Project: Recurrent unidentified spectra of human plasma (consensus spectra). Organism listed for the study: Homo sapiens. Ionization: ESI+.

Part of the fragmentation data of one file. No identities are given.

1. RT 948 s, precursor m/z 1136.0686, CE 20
strong (>30%): 1136.0677
medium (5-30%): 263.1353 382.1840 400.1947 401.1981 563.2590 655.3859 842.3926 843.3951
weak (<5%): 80.9432 132.9828 134.9984 235.1147 244.1363 485.2814 542.3034 634.2954 635.3022 656.3885 1005.5024 1006.0057 1128.0634

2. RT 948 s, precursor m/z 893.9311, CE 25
strong (>30%): 70.0638 263.1378 808.8777 809.3791
medium (5-30%): 110.0699 143.1165 155.0802 252.1332 264.1414 310.1387 325.1858 382.1865 394.2440 400.1969 418.2076 446.2024 464.2131 563.2834 677.8115 678.3130 731.8406 732.3422 809.8803
weak (<5%): 171.1115 235.1178 268.1644 297.1910 409.2074 422.2389 465.2164 600.7743 663.8140 732.8426 893.9302

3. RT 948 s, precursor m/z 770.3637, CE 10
strong (>30%): 770.3631 770.6973

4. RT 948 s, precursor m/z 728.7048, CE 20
strong (>30%): 728.7038
medium (5-30%): 263.1370 527.7395 577.2740 577.7756
weak (<5%): 70.0625 72.0780 264.1405 361.7167 410.2437 421.6996 464.2116 516.2839 516.7859 528.2412 528.7414 551.8202 565.8188 566.3203 568.3552 569.3599 578.2757 578.7780 641.3261 641.6605 679.6802 680.0154 722.4291 722.6999 723.0353 723.7022

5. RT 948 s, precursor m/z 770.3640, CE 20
strong (>30%): 770.3633
medium (5-30%): 263.1366
weak (<5%): 70.0619 80.9447 264.1402 440.6719 441.1734 596.2473 596.7488 682.9868 683.3193 721.3399 734.3480 734.8502 764.3593 764.6946 765.0278

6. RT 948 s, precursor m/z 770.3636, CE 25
strong (>30%): 263.1368 770.3635
medium (5-30%): 70.0622 110.0684 264.1403 440.6729 441.1743 546.7133 596.2474 596.7489 673.6540 673.9880 674.3228 682.9868 683.3207 721.6739 734.3482 734.8502 764.3606 764.6933 765.0282
weak (<5%): 400.1956 529.7729 530.2732 537.7073 547.2141 628.3068 655.3871 683.6561 721.3399 722.0076 765.3610

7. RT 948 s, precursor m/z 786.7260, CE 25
strong (>30%): 70.0646 263.1385
medium (5-30%): 72.0802 110.0708 184.0728 264.1420 464.2139
weak (<5%): 86.0958 155.0809 310.1392 400.1976 421.7004 448.7514 527.7402 742.4222

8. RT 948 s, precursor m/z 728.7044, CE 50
strong (>30%): 70.0625 110.0688
medium (5-30%): 72.0782 86.0939 155.0792 263.1372 310.1380 540.3608
weak (<5%): 71.0659 127.0841 157.1061 209.1011 213.0848 240.1437 268.1386 350.1442 352.1234 455.2711 523.3337 568.3560

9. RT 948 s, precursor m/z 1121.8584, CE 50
strong (>30%): 110.0720 136.0764
medium (5-30%): 70.0659 72.0815 84.0451 86.0972 91.0550 101.0716 102.0556 119.0498 137.0797 141.1029 155.0933 169.0615 169.0978 169.1340 223.1085 249.0986 265.1187 266.1251 268.1662
weak (<5%): 83.0610 143.1185 189.0877 201.0879 202.0872 207.1135 237.1352 242.1505 256.0937 290.1143 293.1136

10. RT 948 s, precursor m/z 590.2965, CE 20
strong (>30%): 70.0648 86.0961 263.1388 357.7162 371.7136 488.2299 539.5879 539.9222 540.2568
medium (5-30%): 155.0811 264.1422 301.1742 315.1714 349.2038 349.7032 358.2175 362.7083 363.2077 363.6999 372.2153 420.2398 420.7420 448.7508 464.2142 488.5645 488.8985 540.5914 577.2770
weak (<5%): 110.0709 421.7009 533.5852

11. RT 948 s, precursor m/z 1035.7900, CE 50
strong (>30%): 70.0658 84.0450 84.0814 86.0970 110.0718 129.1027 173.0926
medium (5-30%): 83.0610 93.0453 101.0715 102.0556 111.0752 112.0876 115.0870 129.0664 131.1184 155.0820 157.0976 183.1497 197.1290 201.0875 207.1497 209.1036 209.1402 211.1194 215.1396 225.1238 239.1144 240.1345 241.0825 242.1502 251.1509 258.1089 267.1094 268.1412 362.1828

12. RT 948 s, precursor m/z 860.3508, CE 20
strong (>30%): 84.0444 136.0756
medium (5-30%): 88.0393 101.0709 133.0607 137.0789 223.1077 227.0660 244.0925
weak (<5%): 119.0490 181.0969 300.6766

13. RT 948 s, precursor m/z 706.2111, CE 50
strong (>30%): 84.0811 86.0968 110.0716 129.1025
medium (5-30%): 70.0655 83.0607 84.0447 93.0450 102.0553 111.0749 132.1021 136.0759 141.1024 157.1338 169.0974 176.1183 201.1236 211.1192 228.1455 240.1345 470.2719
weak (<5%): 56.0498 85.0844 87.0999 115.0868 152.1436 200.1395 215.1393 221.1033 223.1557 243.1339 251.1503 267.1090 282.1817 324.2029 442.2779

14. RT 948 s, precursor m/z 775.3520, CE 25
strong (>30%): 70.0653 110.0713 219.1492 263.1390 678.9801 679.3145 679.6489 711.3308 711.6645 765.3477 765.6830 766.0168
medium (5-30%): 82.0527 87.0792 217.1335 258.1236 264.1426 340.1894 405.2349 464.2139 621.2886 622.2978 636.2943 655.3882 669.3113 669.6457 679.9827 688.3142 705.3346 711.9991 750.6851 751.0173 751.3539 760.6893 766.3491 775.3563

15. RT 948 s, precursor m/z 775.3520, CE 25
strong (>30%): 70.0652 110.0712 219.1490 263.1389 679.3149 679.6481
medium (5-30%): 72.0807 82.0524 87.0789 258.1236 264.1426 339.1815 340.1878 622.2988 622.8005 655.3882 656.3916 669.3122 669.6477 678.9775 679.9822 680.3184 688.6434 688.9783 705.3347 711.3307 711.6644 711.9978 750.6823 751.0202 761.0241 765.3488 765.6828 766.0165 766.3514 775.3560

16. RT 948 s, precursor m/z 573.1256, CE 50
strong (>30%): 273.0409 317.0307 335.0413
medium (5-30%): 56.9648 70.0651 72.0807 120.0807 247.0616 251.0589 269.0695 291.0512 299.0197 318.0344 449.1250
weak (<5%): 84.0443 86.0963 110.0711 207.0102 250.9998 274.0444

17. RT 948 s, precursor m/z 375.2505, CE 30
strong (>30%): 242.1744 375.2505
medium (5-30%): 224.1639
weak (<5%): 60.0793 72.0793 80.9463 82.9433 84.9582 85.0269 90.9751 109.0998 135.1154 184.0724 203.9021 204.9324 206.9280 221.9126 224.9387 232.9275 240.9104 243.1780 249.1087 250.9379 254.8881 256.8884 264.8727 307.0159 333.8510 334.1579 335.1663 351.8245

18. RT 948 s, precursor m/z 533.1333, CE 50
strong (>30%): 251.0589 269.0695
medium (5-30%): 56.9647 197.0484 207.0691 223.0641 225.0797 233.0483 252.0624
weak (<5%): 70.0651 215.0589 243.0903 270.0729 274.0751

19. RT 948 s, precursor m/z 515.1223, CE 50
strong (>30%): 56.9647 251.0589 269.0695
medium (5-30%): 197.0484 207.0691 215.0589 223.0641 225.0797 233.0483 252.0623
weak (<5%): 179.0378 205.0535 243.0903 270.0730 274.0750

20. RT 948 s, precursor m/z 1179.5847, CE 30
strong (>30%): 110.0670 235.1150 263.1354 382.1840 400.1945 742.4180
medium (5-30%): 70.0608 80.9434 264.1386 273.1310 301.1263 331.1689 364.1732 372.1625 383.1880 401.1984 415.2057 443.2007 464.2125 492.2172 552.2665 563.2603 572.3142 580.2601 629.3363 634.2957 655.2826 714.4224 743.4207 827.4198 827.9220 842.3918 862.9380 863.4410 898.4567 898.9560

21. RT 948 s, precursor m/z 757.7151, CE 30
strong (>30%): 70.0633 110.0695 263.1376
medium (5-30%): 72.0790 86.0947 155.0799 184.0717 264.1412 310.1384 464.2130 527.7401 528.2413 627.3928 655.3881 656.3909
weak (<5%): 71.0667 400.1967 405.2342 421.6999 443.2029 465.2162 542.3038 577.2739

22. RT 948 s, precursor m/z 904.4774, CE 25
strong (>30%): 84.0813 339.2029 344.1818 357.2135 401.2033 504.2817 548.2714 561.3031 904.4767
medium (5-30%): 70.0656 110.0717 129.1025 155.0818 213.0873 226.1192 244.1295 263.1391 270.1085 383.1926 389.2543 391.1970 417.1775 417.2495 446.2760 448.2186 474.2709 476.2867 487.2550 502.2666 505.2858 530.2625 533.3090 549.2743 661.3553 773.3826 791.3935

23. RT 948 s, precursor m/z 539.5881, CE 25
strong (>30%): 70.0642 155.0807 263.1385
medium (5-30%): 110.0704 127.0858 264.1420 310.1393 464.2138 488.2298 488.5640 488.8982 539.5878
weak (<5%): 71.0676 213.0864 252.1337 379.6766 421.7006 527.7423

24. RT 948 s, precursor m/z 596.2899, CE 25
strong (>30%): 70.0639 143.1168 155.0804 263.1382 488.2292 488.5637 539.5874 539.9220 540.2560
medium (5-30%): 86.0952 110.0701 127.0855 171.1117 252.1334 264.1416 310.1389 421.7001 456.7136 464.2135 488.8978 527.7419 540.5901 577.2745 577.7762
weak (<5%): 325.1862 379.6767 465.2164 466.2280 492.2319 528.2435 533.5839 578.2774

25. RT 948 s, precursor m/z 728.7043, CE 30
strong (>30%): 70.0626 263.1371 568.3558
medium (5-30%): 72.0782 110.0688 155.0793 264.1406 310.1380 421.6995 464.2125 527.7396 528.2408 540.3604 569.3584 577.2736 577.7764 722.4306 723.4344
weak (<5%): 71.0659 86.0939 361.7174 400.1965 422.2024 443.2020 455.2702 465.2154 528.7431 655.2831 728.7045

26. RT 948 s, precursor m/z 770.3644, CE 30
strong (>30%): 70.0624 110.0686 263.1370
medium (5-30%): 264.1404 440.6728 441.1739 529.7732 537.7078 546.7130 547.2137 596.2475 596.7485 614.3092 655.3875 673.6538 673.9887 674.3225 685.3473 734.3483 770.3628
weak (<5%): 72.0779 227.1114 310.1377 367.1386 382.1855 400.1962 464.2122 538.2092 582.9454 583.2790 674.6570 682.9857 683.3215 685.8498 734.8504 764.6935

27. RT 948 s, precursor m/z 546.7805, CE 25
strong (>30%): 70.0633 86.0947 263.1380 455.2717 488.2293 488.5636 539.5876 539.9217 540.2568
medium (5-30%): 89.0577 110.0696 127.0848 133.0842 155.0799 213.0856 228.1385 264.1412 312.1547 361.7187 456.2749 464.2136 488.8979 527.7416 537.7098 540.3610 540.5899
weak (<5%): 71.0666 177.1106 333.2072 379.6759 466.2295 482.2261 489.2316 541.3637

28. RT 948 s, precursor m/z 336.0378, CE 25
strong (>30%): 223.0263 251.0591 269.0319 313.0215
medium (5-30%): 84.9598 134.0125 149.0233 221.9143 224.0298 225.0420 248.9010 251.0215 251.8893 252.8729 263.0579 264.9206 265.9032 266.8882 266.9131 267.0159 269.0693 271.9996 272.8353 289.9287 290.8762 293.0682 293.8992 294.8669 295.0108 295.0490 308.8080 313.8903
weak (<5%): 60.0445 271.8491 276.8567 312.8779

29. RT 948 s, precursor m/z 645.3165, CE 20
strong (>30%): 645.3166
medium (5-30%): 182.1157
weak (<5%): 168.0997 200.1262 316.1533 613.2900

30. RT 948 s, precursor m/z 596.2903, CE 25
strong (>30%): 70.0649 143.1178 155.0813 263.1388
medium (5-30%): 86.0962 110.0710 127.0864 171.1125 264.1427 464.2138
weak (<5%): 71.0683 310.1395
